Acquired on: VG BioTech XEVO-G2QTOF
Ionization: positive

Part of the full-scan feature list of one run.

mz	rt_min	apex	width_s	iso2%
84.959	0.78	3.1e2	2	-
496.911	0.78	8.8e2	1	-
527.899	0.78	5.9e2	0	-
584.902	0.78	4.7e2	1	-
656.872	0.78	3.3e2	1	-
284.926	0.78	3.2e2	1	-
627.877	0.78	3.2e2	1	-
219.986	0.78	6.8e2	1	-
469.919	0.78	3.5e2	1	-
696.874	0.78	3.5e2	1	-
536.876	0.78	3.5e2	1	-
355.931	0.79	3.9e2	0	-
82.538	0.79	3.8e2	1	-
740.848	0.79	3.4e2	1	-
955.834	0.79	3.1e2	2	-
266.924	0.79	5.3e2	1	-
610.905	0.79	3.5e2	1	-
312.919	0.79	3.3e2	1	-
146.165	0.79	8.1e2	1	-
436.842	0.80	7.6e2	1	-
522.819	0.80	5.4e2	1	-
336.850	0.80	5.8e2	1	-
522.801	0.80	4.0e2	1	-
632.794	0.80	3.6e2	0	-
519.818	0.80	5.0e2	1	-
573.743	0.80	3.6e2	1	-
854.645	0.80	3.3e2	1	-
405.827	0.81	5.9e2	1	-
489.799	0.81	5.9e2	1	-
826.617	0.81	3.9e2	1	-
660.696	0.81	3.3e2	1	-
742.673	0.81	8.6e2	1	-
574.749	0.81	8.0e2	1	-
826.636	0.81	6.8e2	1	-
908.593	0.81	6.1e2	1	99
626.707	0.81	5.2e2	1	-
1078.511	0.81	4.1e2	1	-
1063.516	0.81	3.9e2	1	-
1160.476	0.81	3.4e2	1	-
1105.482	0.81	3.3e2	1	-
1499.330	0.81	3.1e2	0	-
824.649	0.81	5.4e2	1	-
994.558	0.81	4.8e2	1	-
1020.537	0.81	4.1e2	1	-
824.621	0.81	4.1e2	1	-
979.531	0.81	3.9e2	1	-
324.856	0.81	3.8e2	1	-
937.559	0.81	3.2e2	2	-
658.709	0.82	7.9e2	1	-
1330.384	0.82	3.9e2	1	-
1246.443	0.82	3.3e2	1	-
1147.467	0.82	3.2e2	1	-
1021.521	0.82	5.4e2	1	-
1104.492	0.82	3.5e2	1	-
1384.318	0.82	3.3e2	1	-
576.749	0.82	3.2e2	0	-
1274.419	0.82	3.1e2	1	-
210.881	0.82	8.2e2	2	-
1130.466	0.82	6.7e2	2	-
1005.512	0.82	6.2e2	2	-
964.512	0.82	5.9e2	1	-
1046.523	0.82	5.2e2	1	-
1382.348	0.82	3.9e2	1	-
1216.413	0.82	8.8e2	1	-
1006.516	0.82	7.8e2	1	42
1298.386	0.82	6.0e2	1	-
965.532	0.82	5.6e2	1	-
1468.306	0.82	4.8e2	1	-
1090.466	0.82	4.3e2	1	-
921.551	0.82	6.8e2	1	44
1089.480	0.82	6.5e2	1	-
882.567	0.82	6.4e2	1	-
1386.330	0.82	5.2e2	2	-
1258.393	0.82	4.9e2	2	-
1384.359	0.82	4.4e2	1	-
1257.420	0.82	3.9e2	1	-
798.625	0.82	3.6e2	1	-
1257.366	0.82	3.4e2	1	-
1046.484	0.83	8.7e2	1	-
966.531	0.83	6.1e2	1	-
920.558	0.83	6.0e2	1	-
1216.397	0.83	6.0e2	1	-
1173.454	0.83	5.3e2	1	-
1088.473	0.83	4.1e2	1	-
1004.509	0.83	3.6e2	1	-
545.721	0.83	3.3e2	1	-
1356.353	0.83	3.2e2	1	-
1175.422	0.83	3.1e2	1	61
879.582	0.83	5.6e2	1	-
795.631	0.83	3.3e2	1	-
1050.488	0.83	8.4e2	1	-
1214.424	0.83	6.9e2	1	-
1174.434	0.83	6.4e2	1	-
1131.461	0.83	5.8e2	1	-
714.654	0.83	5.0e2	1	-
1091.465	0.83	4.6e2	1	55
884.546	0.83	3.9e2	1	-
959.528	0.83	3.7e2	1	-
601.770	0.83	6.1e2	1	-
714.642	0.83	5.0e2	1	-
